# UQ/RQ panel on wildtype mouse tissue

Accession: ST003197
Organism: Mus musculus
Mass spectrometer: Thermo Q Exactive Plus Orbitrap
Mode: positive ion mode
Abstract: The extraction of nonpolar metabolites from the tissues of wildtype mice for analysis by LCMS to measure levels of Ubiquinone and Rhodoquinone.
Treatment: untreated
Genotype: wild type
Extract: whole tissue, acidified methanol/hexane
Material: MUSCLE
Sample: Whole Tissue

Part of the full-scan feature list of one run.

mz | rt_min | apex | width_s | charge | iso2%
757.572 | 7.31 | 3.8e4 | 9 | - | -
843.692 | 7.31 | 3.7e4 | 6 | - | -
888.767 | 7.31 | 3.3e4 | 7 | - | -
853.614 | 7.31 | 2.8e4 | 9 | - | -
970.715 | 7.31 | 2.1e4 | 4 | - | -
679.477 | 7.32 | 4.5e4 | 20 | - | -
928.696 | 7.32 | 4.2e4 | 7 | - | -
675.499 | 7.32 | 3.5e4 | 5 | - | -
786.600 | 7.32 | 2.9e4 | 8 | - | -
930.674 | 7.32 | 2.7e4 | 5 | - | -
651.452 | 7.32 | 2.5e4 | 20 | - | -
648.467 | 7.32 | 2.3e4 | 9 | - | -
707.477 | 7.32 | 2.3e4 | 21 | - | -
851.598 | 7.32 | 2.2e4 | 6 | - | -
810.545 | 7.32 | 2.2e4 | 5 | - | -
904.653 | 7.32 | 2.2e4 | 4 | - | -
963.725 | 7.33 | 2.7e4 | 18 | - | -
691.495 | 7.33 | 2.1e4 | 11 | - | -
855.634 | 7.38 | 5.0e4 | 6 | - | -
965.725 | 7.38 | 4.3e4 | 35 | 1 | 95
975.765 | 7.38 | 3.4e4 | 15 | - | -
928.677 | 7.38 | 3.1e4 | 5 | - | -
829.630 | 7.38 | 2.7e4 | 3 | - | -
659.532 | 7.38 | 2.7e4 | 37 | - | -
977.728 | 7.38 | 2.4e4 | 6 | - | -
828.634 | 7.38 | 2.3e4 | 4 | - | -
812.629 | 7.38 | 2.2e4 | 12 | - | -
781.604 | 7.38 | 2.2e4 | 19 | - | -
928.841 | 7.38 | 2.1e4 | 4 | - | -
677.474 | 7.39 | 5.1e4 | 48 | - | -
903.664 | 7.39 | 3.4e4 | 6 | - | -
814.643 | 7.39 | 3.4e4 | 18 | - | -
954.756 | 7.39 | 3.1e4 | 4 | - | -
655.382 | 7.39 | 2.4e4 | 7 | - | -
809.563 | 7.39 | 2.4e4 | 5 | 1 | -
792.563 | 7.39 | 2.3e4 | 5 | - | -
904.846 | 7.40 | 4.4e4 | 4 | - | -
811.582 | 7.40 | 4.1e4 | 21 | - | -
942.763 | 7.40 | 3.9e4 | 7 | - | -
796.662 | 7.40 | 3.2e4 | 19 | - | -
655.490 | 7.40 | 3.0e4 | 10 | - | -
825.590 | 7.40 | 2.8e4 | 14 | 1 | -
797.556 | 7.40 | 2.3e4 | 9 | - | -
851.604 | 7.40 | 2.2e4 | 4 | - | -
716.560 | 7.40 | 2.1e4 | 15 | - | -
701.399 | 7.41 | 3.5e4 | 8 | - | -
675.508 | 7.41 | 2.5e4 | 4 | - | -
600.470 | 7.41 | 2.3e4 | 27 | - | -
837.586 | 7.43 | 2.9e4 | 14 | - | -
605.535 | 7.43 | 2.5e4 | 21 | - | -
942.270 | 7.43 | 2.1e4 | 10 | - | -
651.452 | 7.44 | 4.2e4 | 20 | - | -
975.750 | 7.44 | 2.8e4 | 6 | - | -
652.450 | 7.45 | 4.3e4 | 20 | - | -
813.617 | 7.45 | 4.3e4 | 13 | - | -
818.602 | 7.45 | 2.2e4 | 18 | - | -
757.468 | 7.46 | 4.4e4 | 34 | - | -
901.714 | 7.46 | 3.1e4 | 4 | - | -
877.642 | 7.46 | 2.7e4 | 9 | - | -
753.495 | 7.46 | 2.5e4 | 15 | 1 | -
929.266 | 7.46 | 2.3e4 | 9 | - | -
957.713 | 7.46 | 2.3e4 | 3 | - | -
943.269 | 7.46 | 2.2e4 | 8 | - | -
977.693 | 7.46 | 2.1e4 | 5 | - | -
803.600 | 7.47 | 2.8e4 | 5 | 1 | -
653.468 | 7.47 | 2.7e4 | 7 | - | -
766.521 | 7.47 | 2.4e4 | 41 | - | -
681.487 | 7.47 | 2.3e4 | 7 | - | -
846.622 | 7.47 | 2.2e4 | 14 | - | -
948.712 | 7.47 | 2.1e4 | 4 | - | -
967.708 | 7.48 | 3.0e4 | 3 | - | -
827.588 | 7.48 | 2.9e4 | 9 | - | -
955.726 | 7.48 | 2.7e4 | 7 | - | -
774.446 | 7.48 | 2.7e4 | 6 | - | -
672.516 | 7.48 | 2.6e4 | 98 | - | -
788.608 | 7.48 | 2.6e4 | 4 | - | -
946.715 | 7.48 | 2.5e4 | 9 | - | -
900.738 | 7.49 | 4.9e4 | 10 | - | -
953.722 | 7.49 | 4.3e4 | 17 | - | -
888.769 | 7.49 | 3.2e4 | 6 | - | -
786.585 | 7.49 | 2.3e4 | 4 | - | -
947.722 | 7.50 | 3.7e4 | 5 | - | -
859.677 | 7.50 | 3.0e4 | 4 | 1 | -
878.800 | 7.50 | 2.8e4 | 7 | - | -
847.618 | 7.50 | 2.2e4 | 6 | - | -
929.685 | 7.53 | 3.9e4 | 6 | - | -
829.625 | 7.53 | 3.5e4 | 18 | - | -
851.787 | 7.54 | 5.1e4 | 4 | - | -
956.727 | 7.54 | 2.1e4 | 11 | - | -
916.725 | 7.55 | 4.1e4 | 2 | - | -
950.691 | 7.57 | 2.8e4 | 16 | - | -
857.752 | 7.57 | 2.5e4 | 4 | - | -
721.494 | 7.57 | 2.4e4 | 32 | - | -
796.534 | 7.57 | 2.3e4 | 72 | - | -
786.593 | 7.57 | 2.2e4 | 4 | - | -
857.632 | 7.58 | 3.8e4 | 4 | - | -
644.491 | 7.58 | 2.9e4 | 54 | - | -
666.463 | 7.58 | 2.6e4 | 37 | - | -
800.570 | 7.58 | 2.5e4 | 17 | - | -
874.766 | 7.59 | 2.1e4 | 6 | - | -
